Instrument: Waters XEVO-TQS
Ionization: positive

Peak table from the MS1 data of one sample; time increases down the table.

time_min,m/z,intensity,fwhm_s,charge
13.69,427.833,1.6e6,28,-
13.69,162.161,1.1e6,35,-
13.69,797.487,7.1e5,19,-
13.69,179.126,6.0e5,19,-
13.75,304.860,1.2e6,57,-
13.75,563.922,8.9e5,35,-
13.75,421.880,7.7e5,22,-
13.75,849.652,6.9e5,35,-
13.75,673.185,5.9e5,32,-
13.80,144.875,8.9e5,16,-
13.80,161.777,8.9e5,60,-
13.80,507.656,8.4e5,41,-
13.80,367.211,7.7e5,19,-
13.80,422.200,7.5e5,38,-
13.80,178.742,5.9e5,25,-
13.80,428.025,5.8e5,32,-
13.85,181.047,6.6e5,63,-
13.91,140.137,1.4e6,32,-
13.91,180.791,1.1e6,51,-
13.91,394.866,9.1e5,19,-
13.91,797.103,7.3e5,41,-
13.96,334.051,9.6e5,70,-
13.96,507.976,8.0e5,82,-
13.96,428.153,5.4e5,28,-
13.96,756.459,4.8e5,32,-
14.01,360.682,1.3e6,73,-
14.01,162.097,1.0e6,25,-
14.01,279.061,7.9e5,82,-
14.01,305.628,6.1e5,22,-
14.01,507.592,5.4e5,25,-
14.06,178.806,6.6e5,41,-
14.12,394.930,9.8e5,32,-
14.12,564.114,7.4e5,38,-
14.17,139.817,7.7e5,41,-
14.17,336.740,7.3e5,32,-
14.17,161.520,6.6e5,28,-
14.22,305.564,1.2e6,60,-
14.22,161.713,1.1e6,25,-
14.22,150.317,1.0e6,19,-
14.22,181.239,9.9e5,32,-
14.22,362.026,7.1e5,19,-
14.22,181.111,6.3e5,25,-
14.22,150.125,6.2e5,44,-
14.22,798.127,5.6e5,22,-
14.27,395.186,1.5e6,28,-
14.27,520.138,8.8e5,25,-
14.27,161.905,6.0e5,35,-
14.27,394.674,5.8e5,35,-
14.33,304.988,1.4e6,41,-
14.33,361.578,9.1e5,35,-
14.33,564.242,7.7e5,32,-
14.33,180.791,7.5e5,25,-
14.38,181.303,9.2e5,25,-
14.38,359.018,8.0e5,25,-
14.38,563.730,7.7e5,51,-
14.38,279.317,7.1e5,25,-
14.38,278.677,6.7e5,28,-
14.38,358.825,6.5e5,28,-
14.49,564.050,1.0e6,28,-
14.54,304.796,1.9e6,41,-
14.54,180.855,1.2e6,60,-
14.59,180.919,8.8e5,41,-
14.64,117.665,3.4e6,16,-
14.64,519.690,7.7e5,22,-
14.64,181.175,7.3e5,25,-
14.64,421.816,4.9e5,25,-
14.75,305.052,1.9e6,16,-
14.75,360.746,1.9e6,32,-
14.75,667.168,1.1e6,16,-
14.75,669.281,9.8e5,19,-
14.80,669.217,1.7e6,13,-
14.80,361.514,1.4e6,22,-
14.85,304.732,1.7e6,28,-
14.85,666.848,1.5e6,22,-
14.85,667.360,1.5e6,22,-
14.85,742.249,1.5e6,25,-
14.85,693.668,1.0e6,22,-
14.91,756.075,3.0e6,41,-
14.91,720.871,2.8e6,19,-
14.91,305.308,2.7e6,13,-
14.91,721.639,2.6e6,19,-
14.91,720.935,2.6e6,16,-
14.91,695.140,1.6e6,16,-
14.91,721.767,1.4e6,19,-
14.91,360.938,1.4e6,19,-
14.91,697.188,1.3e6,28,-
14.96,721.319,3.4e6,16,-
14.96,695.204,2.7e6,16,-
14.96,721.127,2.7e6,16,-
14.96,721.191,2.5e6,25,-
14.96,359.786,2.5e6,35,-
14.96,695.524,2.1e6,13,-
14.96,720.999,2.1e6,16,-
14.96,720.807,1.9e6,19,-
14.96,761.131,1.8e6,19,-
14.96,361.194,1.7e6,32,-
14.96,787.118,1.6e6,16,-
14.96,721.831,1.6e6,16,-
14.96,695.332,1.3e6,44,-
15.01,783.405,5.0e6,41,-
